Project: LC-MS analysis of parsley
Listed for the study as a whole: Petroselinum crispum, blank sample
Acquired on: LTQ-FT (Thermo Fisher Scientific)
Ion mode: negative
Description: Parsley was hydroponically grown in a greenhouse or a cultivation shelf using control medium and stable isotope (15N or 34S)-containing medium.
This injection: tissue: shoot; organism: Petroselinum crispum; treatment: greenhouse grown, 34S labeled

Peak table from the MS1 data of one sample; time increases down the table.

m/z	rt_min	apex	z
1045.343	45.77	1.2e5	1
651.156	45.77	1.1e5	1
705.189	45.77	9.8e4	1
1117.290	45.77	8.0e4	-
1097.303	45.77	5.6e4	-
1281.336	45.81	1.0e5	-
1104.392	45.81	4.9e4	-
1176.341	45.81	4.2e4	-
823.406	45.81	1.8e4	-
822.980	45.81	1.4e4	-
1235.291	45.86	1.3e5	1
1371.441	45.86	6.5e4	-
880.992	45.86	4.8e4	-
407.134	45.86	3.8e4	-
163.040	45.86	3.3e4	-
349.113	45.86	2.6e4	-
829.279	45.90	1.4e5	1
885.231	45.90	5.8e4	-
815.257	45.90	5.4e4	-
939.002	45.90	2.9e4	-
469.255	45.90	1.8e4	-
875.312	45.95	7.3e4	-
663.269	45.95	3.0e4	-
769.189	46.00	1.1e5	2
798.714	46.00	8.1e4	-
549.256	46.04	8.2e4	-
845.436	46.09	3.1e4	-
1131.307	46.09	3.1e4	-
1169.326	46.15	6.8e4	1
1316.350	46.15	6.2e4	-
1163.262	46.15	4.4e4	-
626.136	46.20	1.3e5	1
599.117	46.20	8.2e4	1
431.156	46.20	7.5e4	-
345.156	46.20	5.5e4	-
605.186	46.20	4.8e4	-
563.237	46.20	2.7e4	-
669.240	46.24	1.1e5	1
899.283	46.24	5.4e4	-
1165.267	46.24	2.5e4	-
1343.360	46.28	5.2e4	2
1061.299	46.28	5.1e4	2
697.160	46.28	4.2e4	1
841.401	46.28	3.9e4	-
931.253	46.28	3.8e4	-
868.718	46.28	2.0e4	-
562.962	46.28	1.4e4	-
463.219	46.33	1.3e5	-
269.046	46.33	9.9e4	1
770.193	46.33	4.7e4	-
975.472	46.33	3.3e4	-
844.431	46.33	2.8e4	-
112.630	46.33	2.3e4	-
562.933	46.33	1.1e4	3
1053.341	46.39	5.3e4	-
709.272	46.39	4.7e4	-
563.036	46.39	2.4e4	3
562.993	46.39	1.6e4	-
563.345	46.39	1.4e4	-
695.349	46.46	9.1e4	1
831.295	46.46	6.7e4	-
679.156	46.46	4.5e4	-
607.200	46.46	4.3e4	-
295.082	46.46	2.6e4	-
563.220	46.46	2.6e4	-
770.397	46.46	2.3e4	-
565.228	46.51	8.2e4	1
341.124	46.51	7.1e4	-
1059.275	46.51	5.9e4	2
1037.351	46.51	5.7e4	1
839.220	46.51	4.8e4	-
1052.332	46.51	4.3e4	-
661.118	46.51	3.5e4	-
1171.336	46.51	3.4e4	-
597.186	46.51	2.7e4	-
801.210	46.56	6.8e4	-
677.337	46.56	5.2e4	-
841.209	46.56	4.3e4	-
615.192	46.56	4.1e4	-
915.319	46.56	4.0e4	-
429.214	46.56	1.4e4	-
179.056	46.56	1.1e4	-
427.125	46.60	1.3e5	-
489.198	46.60	1.3e5	-
179.072	46.60	1.2e5	-
465.271	46.60	1.1e5	1
443.192	46.60	8.7e4	1
429.140	46.60	8.0e4	-
769.386	46.60	7.3e4	1
719.182	46.60	3.4e4	-
667.314	46.60	2.0e4	-
781.356	46.60	1.4e4	-
725.404	46.60	1.1e4	-
881.237	46.66	5.7e4	-
860.214	46.66	5.6e4	2
691.259	46.66	2.3e4	-
589.247	46.66	1.4e4	-
693.279	46.70	7.7e4	1
1157.801	46.70	5.8e4	-
767.368	46.70	5.0e4	-
1011.200	46.70	4.1e4	-
503.251	46.70	3.0e4	-
633.236	46.70	2.4e4	-
529.288	46.70	1.7e4	-
1172.299	46.75	4.5e4	-
1469.370	46.75	4.0e4	-
971.305	46.75	3.4e4	-
1223.271	46.75	3.2e4	-
727.171	46.75	2.9e4	-
1186.426	46.75	1.7e4	-
1137.327	46.80	1.1e5	-
591.266	46.80	1.1e5	1
707.252	46.80	1.3e4	-
629.250	46.80	1.1e4	-
697.365	46.85	1.3e5	1
1005.251	46.85	7.1e4	1
703.283	46.85	5.6e4	-
897.277	46.85	3.7e4	-
323.113	46.85	2.7e4	-
1200.339	46.85	1.9e4	-
669.330	46.85	1.6e4	-
1193.257	46.85	1.1e4	-
325.093	46.90	1.2e5	-
1033.283	46.90	1.0e5	-
605.191	46.90	8.7e4	1
549.220	46.90	5.4e4	-
901.200	46.90	5.2e4	-
783.365	46.90	4.3e4	1
975.243	46.90	3.8e4	-
651.267	46.90	3.7e4	1
881.232	46.90	3.0e4	-
1013.334	46.90	2.9e4	-
649.147	46.90	1.8e4	-
626.127	46.90	1.2e4	-
931.436	46.97	4.5e4	-
571.174	46.97	3.2e4	-
1209.303	46.97	2.4e4	-
651.156	47.03	1.0e5	-
487.182	47.03	4.4e4	-
633.256	47.03	3.6e4	-
535.310	47.03	1.4e4	-
1289.297	47.09	1.3e5	1
963.277	47.09	1.1e5	1
1223.286	47.09	9.9e4	2
1083.353	47.09	7.2e4	1
325.129	47.09	3.0e4	-
725.272	47.09	2.1e4	-
593.011	47.14	1.6e4	-
1206.277	47.14	1.5e4	-
592.958	47.14	1.1e4	-
1484.380	47.19	1.3e5	2
841.405	47.19	9.3e4	1
656.146	47.19	8.9e4	1
565.323	47.19	8.8e4	1
1469.883	47.19	6.3e4	-
629.128	47.19	5.6e4	-
519.318	47.19	4.0e4	-
551.268	47.19	2.3e4	-
507.280	47.24	3.6e4	-
181.072	47.24	3.3e4	-
1250.288	47.24	2.5e4	-
607.333	47.24	2.2e4	-
1172.276	47.24	2.1e4	-
784.364	47.24	2.1e4	-
118.633	47.24	1.5e4	-
471.188	47.24	1.0e4	-
1011.333	47.29	8.4e4	-
1172.808	47.29	3.1e4	-
1263.316	47.29	2.9e4	-
1019.308	47.29	2.4e4	-
593.046	47.29	2.2e4	1
349.187	47.29	1.7e4	-
593.448	47.29	1.1e4	-
593.349	47.29	1.0e4	-
1009.315	47.34	1.1e5	1
633.185	47.34	7.8e4	1
623.254	47.34	5.9e4	1
621.240	47.34	5.6e4	-
767.368	47.34	4.6e4	-
567.338	47.34	3.7e4	-
521.333	47.34	2.1e4	-
691.126	47.34	2.1e4	-
549.294	47.34	1.5e4	-
1085.369	47.39	1.2e5	-
1073.368	47.39	8.2e4	-
371.171	47.39	4.4e4	-
447.094	47.39	3.7e4	-
624.163	47.39	3.3e4	-
665.300	47.39	2.8e4	-
501.234	47.39	1.8e4	-
489.104	47.47	1.1e5	-
417.214	47.47	8.2e4	-
533.094	47.47	7.6e4	-
547.277	47.47	7.1e4	1
855.387	47.47	6.5e4	1
835.360	47.47	5.5e4	-
1127.248	47.47	4.5e4	-
627.230	47.47	4.3e4	-
1055.361	47.47	3.2e4	-
251.077	47.47	3.1e4	-
